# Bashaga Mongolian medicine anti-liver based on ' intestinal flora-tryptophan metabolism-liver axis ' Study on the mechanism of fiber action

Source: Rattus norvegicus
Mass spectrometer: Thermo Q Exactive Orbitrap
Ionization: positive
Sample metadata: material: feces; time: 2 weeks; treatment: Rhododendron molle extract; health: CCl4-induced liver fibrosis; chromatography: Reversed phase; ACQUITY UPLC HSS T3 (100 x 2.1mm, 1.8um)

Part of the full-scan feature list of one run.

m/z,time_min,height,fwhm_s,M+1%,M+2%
374.363,7.54,4.3e5,13,-,-
143.040,7.54,4.0e5,43,-,-
184.084,7.54,4.0e5,115,-,-
719.447,7.54,2.5e5,13,-,-
102.533,7.54,2.4e5,48,-,-
491.298,7.54,2.0e5,26,-,-
417.337,7.58,2.1e6,11,28,-
496.340,7.58,2.1e6,9,-,-
200.201,7.58,1.8e6,9,-,-
122.547,7.58,1.8e6,74,-,-
540.369,7.58,1.8e6,9,-,-
522.358,7.58,7.6e5,9,-,-
360.228,7.58,6.1e5,67,-,-
184.003,7.58,6.0e5,59,-,-
331.207,7.58,5.5e5,35,46,-
344.353,7.58,5.4e5,9,-,-
314.342,7.58,4.9e5,11,-,-
407.331,7.58,4.9e5,15,-,-
618.421,7.58,4.7e5,15,31,-
154.005,7.58,4.4e5,72,-,-
111.541,7.58,4.3e5,59,-,-
391.245,7.58,4.1e5,30,-,-
574.395,7.58,3.9e5,15,-,-
401.287,7.58,3.8e5,11,-,-
631.359,7.58,3.8e5,46,-,-
437.305,7.58,3.5e5,13,-,-
291.243,7.58,3.3e5,11,-,-
164.067,7.58,3.2e5,50,-,-
103.508,7.58,2.0e5,52,-,-
304.300,7.58,2.0e5,93,-,-
463.378,7.58,2.0e5,54,-,-
535.325,7.58,1.8e5,20,-,-
310.691,7.61,1.7e6,9,35,-
319.677,7.61,4.6e5,9,-,-
307.226,7.61,4.0e5,26,-,-
485.250,7.61,3.6e5,13,-,-
311.258,7.61,2.8e5,17,-,-
714.390,7.61,2.7e5,9,-,-
467.314,7.61,2.5e5,22,-,-
579.350,7.61,2.4e5,9,-,-
489.320,7.61,1.9e5,11,-,-
333.242,7.65,5.1e5,9,-,-
890.495,7.65,3.2e5,20,-,-
382.318,7.65,2.9e5,20,-,-
347.221,7.69,5.9e5,11,-,-
273.221,7.69,5.8e5,13,-,-
476.275,7.69,5.0e5,9,-,-
153.127,7.69,4.7e5,15,-,-
167.143,7.69,4.6e5,9,-,-
165.091,7.69,4.0e5,11,-,-
139.112,7.69,4.0e5,15,-,-
404.283,7.69,4.0e5,9,-,-
181.159,7.69,4.0e5,17,-,-
199.169,7.69,3.8e5,26,-,-
171.138,7.69,3.6e5,7,-,-
601.312,7.69,3.2e5,13,-,-
410.314,7.69,3.1e5,28,-,-
125.096,7.69,2.5e5,15,-,-
296.258,7.69,2.1e5,11,-,-
137.133,7.69,1.9e5,39,-,-
213.185,7.69,1.8e5,15,-,-
644.421,7.72,2.1e6,13,31,-
295.227,7.72,1.5e6,13,21,-
421.346,7.72,7.5e5,11,39,-
365.320,7.72,5.9e5,11,-,-
333.204,7.72,5.2e5,11,-,-
746.489,7.72,4.3e5,17,-,-
461.364,7.72,3.7e5,13,-,-
313.237,7.72,2.5e5,9,-,-
661.405,7.72,2.3e5,39,-,-
371.258,7.76,9.1e5,11,-,-
197.154,7.76,4.0e5,17,-,-
407.294,7.76,2.9e5,11,-,-
225.029,7.76,2.6e5,61,-,-
459.311,7.76,2.6e5,20,-,-
112.979,7.76,2.2e5,46,-,-
465.299,7.76,1.9e5,9,-,-
253.216,7.76,1.7e5,13,-,-
658.400,7.80,2.2e6,13,36,9
325.237,7.80,3.9e5,13,-,-
356.352,7.80,3.6e5,13,-,-
146.060,7.80,2.3e5,11,-,-
733.360,7.80,2.1e5,20,-,-
375.252,7.80,1.7e5,13,-,-
185.023,7.80,1.7e5,26,-,-
141.959,7.80,1.7e5,41,-,-
389.305,7.83,1.7e6,11,35,-
235.169,7.83,1.6e6,11,-,-
272.222,7.83,1.1e6,9,-,-
352.216,7.83,1.0e6,9,-,-
303.232,7.83,8.5e5,15,22,-
370.189,7.83,7.7e5,9,-,-
413.341,7.83,7.5e5,13,35,-
300.254,7.83,6.8e5,9,-,-
289.216,7.83,6.5e5,11,-,-
728.406,7.83,6.5e5,28,33,-
291.195,7.83,5.9e5,11,-,-
663.356,7.83,4.4e5,11,-,-
310.238,7.83,4.2e5,20,-,-
197.125,7.83,3.7e5,15,-,-
368.188,7.83,3.6e5,11,-,-
309.206,7.83,3.4e5,11,-,-
143.107,7.83,3.0e5,26,-,-
336.238,7.83,2.8e5,13,-,-
393.242,7.83,2.8e5,15,-,-
475.342,7.83,2.4e5,30,-,-
261.185,7.83,2.2e5,9,-,-
690.403,7.83,2.0e5,70,-,-
411.216,7.83,2.0e5,13,-,-
453.299,7.83,2.0e5,15,-,-
136.022,7.83,2.0e5,35,-,-
285.221,7.83,1.9e5,20,-,-
518.322,7.87,1.9e6,9,31,-
385.347,7.87,1.4e6,13,27,-
417.336,7.87,1.2e6,11,-,-
367.336,7.87,4.1e5,9,-,-
298.282,7.87,2.7e5,59,-,-
593.330,7.87,1.8e5,11,-,-
437.326,7.87,1.8e5,13,-,-
349.235,7.90,4.6e5,11,-,-
309.242,7.90,3.0e5,17,-,-
267.232,7.90,2.3e5,26,-,-
291.232,7.90,1.9e5,17,-,-
443.183,7.94,1.8e6,11,25,-
465.165,7.94,9.8e5,11,-,-
200.228,7.94,4.7e5,41,-,-
460.209,7.94,4.0e5,9,-,-
112.967,7.94,1.7e5,91,-,-
443.352,7.98,2.2e6,13,35,-
311.258,7.98,1.9e6,11,21,-
261.221,7.98,8.6e5,11,-,-
483.345,7.98,7.8e5,13,48,-
661.524,7.98,6.5e5,13,47,-
683.506,7.98,6.3e5,26,59,-
407.331,7.98,6.1e5,11,-,-
367.225,7.98,3.8e5,9,-,-
367.300,7.98,3.2e5,17,-,-
343.297,7.98,2.0e5,24,-,-
328.321,7.98,1.8e5,28,-,-
358.368,8.01,2.4e6,11,-,-
297.279,8.01,1.2e6,63,-,-
344.352,8.01,1.1e6,11,-,-
522.355,8.01,1.1e6,9,-,-
473.325,8.01,7.8e5,13,29,-
370.295,8.01,7.4e5,9,-,-
310.690,8.01,6.8e5,9,-,-
433.331,8.01,5.7e5,13,-,-
556.369,8.01,4.4e5,11,-,-
372.371,8.01,3.2e5,119,-,-
431.352,8.01,3.0e5,9,-,-
360.729,8.01,3.0e5,46,-,-
208.040,8.01,2.7e5,50,-,-
483.308,8.01,2.7e5,22,-,-
385.310,8.01,2.7e5,33,-,-
419.352,8.01,2.2e5,11,-,-
130.164,8.01,1.8e5,28,-,-
454.389,8.05,2.2e6,9,27,-
455.352,8.05,9.1e5,13,31,-
481.329,8.05,6.2e5,13,28,-
389.248,8.05,5.9e5,100,48,-
369.315,8.05,5.0e5,11,-,-
277.180,8.05,1.8e5,13,-,-
293.247,8.09,1.8e6,20,19,-
387.289,8.09,1.7e6,9,-,-
421.310,8.09,1.3e6,9,28,-
369.279,8.09,1.0e6,9,-,-
485.326,8.09,9.2e5,11,-,-
467.315,8.09,9.2e5,9,-,-
309.683,8.09,5.0e5,13,-,-
280.164,8.09,3.8e5,9,-,-
948.536,8.09,2.5e5,13,-,-
233.154,8.09,2.2e5,20,-,-
247.242,8.09,2.1e5,41,-,-
432.769,8.09,2.0e5,28,-,-
144.066,8.16,1.1e6,11,-,-
331.284,8.16,1.0e6,9,-,-
659.354,8.16,6.0e5,20,41,-
112.520,8.16,4.0e5,48,-,-
339.289,8.16,3.9e5,24,-,-
407.315,8.16,3.8e5,17,-,-
393.315,8.16,3.7e5,17,-,-
494.296,8.16,1.8e5,13,-,-
533.288,8.16,1.7e5,35,-,-
411.326,8.20,1.5e6,13,29,-
554.421,8.20,1.3e6,13,-,-
345.279,8.20,6.7e5,7,-,-
327.268,8.20,6.0e5,15,-,-
511.303,8.20,3.5e5,30,-,-
321.242,8.20,3.3e5,33,-,-
543.292,8.20,2.4e5,28,-,-
573.317,8.20,2.2e5,63,-,-
423.326,8.23,2.4e6,11,29,-
225.221,8.23,1.3e6,9,-,-
423.362,8.23,1.2e6,11,35,-
337.274,8.23,1.0e6,13,-,-
253.216,8.23,1.0e6,9,-,-
441.372,8.23,1.0e6,11,-,-
235.206,8.23,7.8e5,11,-,-
217.195,8.23,6.7e5,13,-,-
786.448,8.23,3.8e5,33,-,-
